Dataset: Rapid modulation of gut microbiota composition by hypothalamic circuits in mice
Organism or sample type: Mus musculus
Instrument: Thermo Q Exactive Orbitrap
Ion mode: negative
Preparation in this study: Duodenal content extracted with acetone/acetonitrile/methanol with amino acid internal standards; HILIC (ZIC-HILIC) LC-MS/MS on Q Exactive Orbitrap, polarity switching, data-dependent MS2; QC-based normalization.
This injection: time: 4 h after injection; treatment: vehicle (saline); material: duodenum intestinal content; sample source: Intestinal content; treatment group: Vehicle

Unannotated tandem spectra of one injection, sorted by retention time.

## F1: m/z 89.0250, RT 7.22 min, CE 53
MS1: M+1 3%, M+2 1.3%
<65.913, 55>
<71.014, 320>
<87.009, 237>
<89.025, 9999>

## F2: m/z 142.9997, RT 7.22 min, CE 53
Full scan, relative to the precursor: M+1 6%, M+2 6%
<51.053, 5995>
<65.534, 7353>
<86.729, 8266>
<89.407, 8417>
<91.989, 9999>
<101.025, 9604>

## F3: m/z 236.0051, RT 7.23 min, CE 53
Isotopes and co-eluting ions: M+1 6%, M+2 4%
<50.336, 457>
<61.988, 9999>
<62.126, 462>
<79.958, 611>
<80.791, 461>
<91.992, 1177>

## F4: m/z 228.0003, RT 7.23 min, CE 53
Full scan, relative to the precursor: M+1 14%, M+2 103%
<61.019, 6513>
<72.018, 9999>
<113.993, 9447>
<151.989, 8100>
<169.040, 7319>
<215.915, 8373>

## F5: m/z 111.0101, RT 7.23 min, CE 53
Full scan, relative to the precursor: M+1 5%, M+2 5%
<55.019, 6320>
<83.014, 9999>
<91.991, 8599>

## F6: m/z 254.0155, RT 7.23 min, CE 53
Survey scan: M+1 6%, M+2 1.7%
<58.081, 233>
<59.036, 271>
<61.988, 9999>
<62.985, 342>

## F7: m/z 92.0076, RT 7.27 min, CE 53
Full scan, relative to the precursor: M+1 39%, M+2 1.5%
<50.920, 7658>
<82.878, 9999>

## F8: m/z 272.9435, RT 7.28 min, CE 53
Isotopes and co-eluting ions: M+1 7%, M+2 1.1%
<78.919, 205>
<80.917, 9999>

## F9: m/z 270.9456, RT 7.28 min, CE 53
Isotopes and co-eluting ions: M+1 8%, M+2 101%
<78.919, 9999>

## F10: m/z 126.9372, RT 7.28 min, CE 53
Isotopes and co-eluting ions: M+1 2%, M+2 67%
<80.917, 7309>
<82.947, 9999>
<86.051, 1008>
<91.992, 1922>

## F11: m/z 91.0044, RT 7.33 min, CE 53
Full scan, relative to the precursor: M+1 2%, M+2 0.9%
<74.342, 9402>
<79.129, 9754>
<86.641, 9999>

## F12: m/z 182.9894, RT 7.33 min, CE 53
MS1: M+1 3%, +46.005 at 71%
<68.996, 9999>
<112.987, 2702>

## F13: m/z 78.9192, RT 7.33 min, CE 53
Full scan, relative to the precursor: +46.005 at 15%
<78.919, 9999>

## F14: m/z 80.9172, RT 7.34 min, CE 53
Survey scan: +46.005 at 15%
<80.917, 9999>
<80.966, 288>

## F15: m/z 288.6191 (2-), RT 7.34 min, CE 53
<79.958, 9125>
<80.966, 702>
<91.988, 240>
<91.993, 348>
<96.961, 9999>
<106.982, 547>
<124.009, 214>
<288.620, 1985>
<480.279, 1736>

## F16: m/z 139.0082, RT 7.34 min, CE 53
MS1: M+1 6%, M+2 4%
<79.958, 379>
<80.966, 9999>

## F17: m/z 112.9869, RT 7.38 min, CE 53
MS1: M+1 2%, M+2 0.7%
<68.996, 9999>
<112.987, 373>

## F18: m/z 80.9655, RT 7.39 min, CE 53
<80.917, 9999>
<80.966, 939>

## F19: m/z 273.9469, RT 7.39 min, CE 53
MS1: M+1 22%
<78.919, 227>
<80.917, 9999>
<91.992, 286>

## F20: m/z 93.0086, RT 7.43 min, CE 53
<54.840, 2668>
<57.879, 3318>
<59.665, 3413>
<60.412, 3247>
<65.015, 9428>
<71.771, 3354>
<89.280, 2651>
<93.010, 9999>

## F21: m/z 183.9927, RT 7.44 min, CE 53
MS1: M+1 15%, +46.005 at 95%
<68.996, 9999>
<69.999, 4792>
<86.974, 518>
<91.989, 756>
<112.987, 974>
<113.990, 1283>
<149.132, 667>

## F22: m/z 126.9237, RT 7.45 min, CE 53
<80.917, 9999>
<82.947, 2724>
<91.993, 1651>

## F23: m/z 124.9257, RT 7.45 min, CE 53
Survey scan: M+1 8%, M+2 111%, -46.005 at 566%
<55.457, 230>
<78.919, 9999>
<84.614, 276>
<86.135, 299>
<87.734, 274>
<96.961, 665>

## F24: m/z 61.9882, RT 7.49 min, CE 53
<61.988, 9999>

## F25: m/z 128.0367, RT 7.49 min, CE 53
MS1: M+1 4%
<51.887, 1251>
<62.987, 1015>
<91.992, 4946>
<125.726, 1151>
<128.036, 9999>

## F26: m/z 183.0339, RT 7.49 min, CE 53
<68.996, 9999>
<80.966, 868>
<112.987, 3037>

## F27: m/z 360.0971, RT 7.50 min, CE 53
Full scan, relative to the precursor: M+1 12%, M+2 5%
<80.966, 9999>
<91.991, 326>
<139.009, 252>
<252.226, 220>
<276.968, 225>

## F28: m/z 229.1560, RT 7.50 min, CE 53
<68.996, 9999>
<112.987, 3298>
<182.990, 807>

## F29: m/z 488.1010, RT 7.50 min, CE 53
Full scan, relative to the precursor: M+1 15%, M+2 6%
<58.030, 514>
<80.966, 9999>
<85.040, 469>
<91.990, 580>
<123.059, 461>
<128.075, 660>
<168.929, 502>
<290.802, 600>
<348.088, 1378>
<486.071, 525>

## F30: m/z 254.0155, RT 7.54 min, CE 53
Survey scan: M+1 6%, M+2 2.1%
<61.988, 9999>

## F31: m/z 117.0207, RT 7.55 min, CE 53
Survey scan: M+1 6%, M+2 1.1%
<73.030, 9999>
<99.010, 608>
<117.021, 2102>

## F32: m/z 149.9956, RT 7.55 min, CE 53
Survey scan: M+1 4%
<91.992, 9999>
<106.006, 3361>
<133.060, 2284>
<149.996, 5073>

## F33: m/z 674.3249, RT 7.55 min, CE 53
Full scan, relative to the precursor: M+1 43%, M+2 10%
<74.928, 303>
<79.958, 9999>
<80.966, 1870>
<91.989, 692>
<91.995, 343>
<106.982, 1017>
<124.009, 483>
<138.160, 210>
<145.010, 225>
<342.920, 222>
<485.107, 257>
<512.269, 3220>
<545.350, 232>
<674.326, 4370>

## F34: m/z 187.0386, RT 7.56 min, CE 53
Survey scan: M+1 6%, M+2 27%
<55.254, 5175>
<83.131, 7548>
<91.992, 9999>
<92.510, 6493>
<119.195, 7397>
<174.481, 7035>

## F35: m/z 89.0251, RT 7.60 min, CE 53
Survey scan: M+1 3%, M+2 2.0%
<63.958, 65>
<71.014, 334>
<87.009, 218>
<89.025, 9999>

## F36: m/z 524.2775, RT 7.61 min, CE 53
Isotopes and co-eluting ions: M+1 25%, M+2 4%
<56.950, 353>
<59.014, 715>
<59.979, 363>
<78.959, 9999>
<91.990, 615>
<171.900, 488>
<172.039, 525>
<290.070, 476>
<327.235, 723>
<491.128, 460>
<522.443, 424>
<524.278, 8241>

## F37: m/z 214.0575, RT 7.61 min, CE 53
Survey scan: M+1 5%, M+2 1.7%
<53.025, 215>
<61.988, 9999>
<65.047, 227>
<74.930, 231>
<91.990, 1067>

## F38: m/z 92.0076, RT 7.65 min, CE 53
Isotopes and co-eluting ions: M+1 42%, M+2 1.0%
<50.576, 8788>
<52.722, 7441>
<53.517, 9159>
<53.821, 7533>
<65.858, 9999>
<75.932, 9076>
<84.156, 9975>

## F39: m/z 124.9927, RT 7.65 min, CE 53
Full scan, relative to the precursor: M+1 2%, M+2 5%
<79.958, 9999>
<94.982, 1804>
<106.982, 533>
<124.993, 4538>

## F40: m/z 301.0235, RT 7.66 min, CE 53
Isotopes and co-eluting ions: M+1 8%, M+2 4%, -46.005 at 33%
<79.958, 9999>
<94.982, 1987>
<106.982, 688>
<124.993, 3498>

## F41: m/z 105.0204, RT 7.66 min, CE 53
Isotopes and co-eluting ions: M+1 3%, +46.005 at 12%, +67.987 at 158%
<59.014, 1633>
<72.993, 3015>
<75.009, 2876>
<91.990, 3020>
<91.995, 826>
<99.902, 924>
<105.021, 9999>

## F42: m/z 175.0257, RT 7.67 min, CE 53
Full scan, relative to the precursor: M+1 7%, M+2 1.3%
<60.017, 2284>
<87.009, 9999>
<88.013, 9730>
<91.993, 2783>
<116.008, 4863>

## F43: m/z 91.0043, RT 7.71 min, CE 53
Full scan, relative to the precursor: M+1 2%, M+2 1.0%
<52.770, 8280>
<57.524, 7948>
<58.286, 8188>
<61.101, 9999>
<83.203, 8725>

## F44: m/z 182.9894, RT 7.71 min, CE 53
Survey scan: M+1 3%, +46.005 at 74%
<68.996, 9999>
<112.987, 2527>

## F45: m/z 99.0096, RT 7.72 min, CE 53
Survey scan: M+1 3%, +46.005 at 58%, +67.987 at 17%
<71.014, 9999>
<74.588, 2394>
<86.857, 2680>
<91.990, 3928>

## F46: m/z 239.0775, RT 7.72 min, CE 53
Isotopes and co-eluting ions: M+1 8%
<57.975, 1538>
<61.988, 9999>
<87.010, 3747>
<91.992, 2417>
<135.175, 2098>
<176.030, 2834>

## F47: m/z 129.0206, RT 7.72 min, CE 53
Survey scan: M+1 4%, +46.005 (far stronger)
<67.019, 3435>
<84.944, 9999>
<91.991, 2289>
<119.016, 2250>

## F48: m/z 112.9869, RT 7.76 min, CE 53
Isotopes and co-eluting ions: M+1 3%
<68.996, 9999>
<112.987, 310>

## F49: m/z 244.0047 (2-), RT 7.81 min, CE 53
<72.242, 323>
<79.958, 9999>
<80.966, 489>
<108.023, 363>
<109.031, 1103>
<121.031, 346>
<135.047, 479>
<136.018, 604>
<137.026, 3879>
<163.042, 862>
<164.049, 336>
<244.005, 422>
<408.051, 398>
<465.479, 457>

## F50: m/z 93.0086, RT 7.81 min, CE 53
<65.015, 6728>
<93.011, 9999>

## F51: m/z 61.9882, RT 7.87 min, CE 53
<61.988, 9999>

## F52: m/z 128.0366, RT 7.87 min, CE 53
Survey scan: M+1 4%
<60.018, 1500>
<75.950, 1577>
<91.990, 8964>
<128.037, 9999>

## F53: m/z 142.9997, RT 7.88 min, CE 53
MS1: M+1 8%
<64.397, 4787>
<64.401, 5454>
<91.993, 9999>
<109.716, 5781>
<134.471, 6132>
<143.000, 9755>

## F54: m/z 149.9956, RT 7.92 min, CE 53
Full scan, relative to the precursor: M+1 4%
<50.493, 4104>
<59.382, 4030>
<91.991, 9999>
<98.023, 4751>
<101.540, 4948>
<118.171, 4448>
<149.996, 9301>

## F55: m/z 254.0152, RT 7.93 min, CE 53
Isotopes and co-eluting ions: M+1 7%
<61.988, 9999>

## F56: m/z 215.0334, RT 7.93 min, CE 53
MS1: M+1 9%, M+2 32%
<59.014, 6220>
<71.014, 4475>
<91.991, 9999>
<100.948, 4267>
<173.947, 4484>

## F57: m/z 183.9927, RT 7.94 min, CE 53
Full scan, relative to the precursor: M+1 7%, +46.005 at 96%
<68.996, 9999>
<69.999, 5346>
<85.066, 765>
<113.990, 1864>
<120.957, 842>
<141.160, 767>
<172.923, 947>

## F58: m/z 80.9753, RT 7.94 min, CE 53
<61.064, 8411>
<67.749, 8306>
<69.547, 9570>
<70.746, 9344>
<73.548, 9999>

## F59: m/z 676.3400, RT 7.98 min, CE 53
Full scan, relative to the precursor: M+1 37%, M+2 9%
<79.958, 9999>
<80.966, 1548>
<106.982, 1001>
<124.009, 392>
<496.273, 226>
<514.285, 1946>
<676.342, 4182>

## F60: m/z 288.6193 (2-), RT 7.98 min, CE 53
<79.958, 7577>
<80.965, 836>
<91.989, 209>
<91.993, 321>
<95.953, 562>
<96.961, 9999>
<106.982, 660>
<124.009, 208>
<288.620, 1921>
<480.278, 2027>
<532.990, 208>
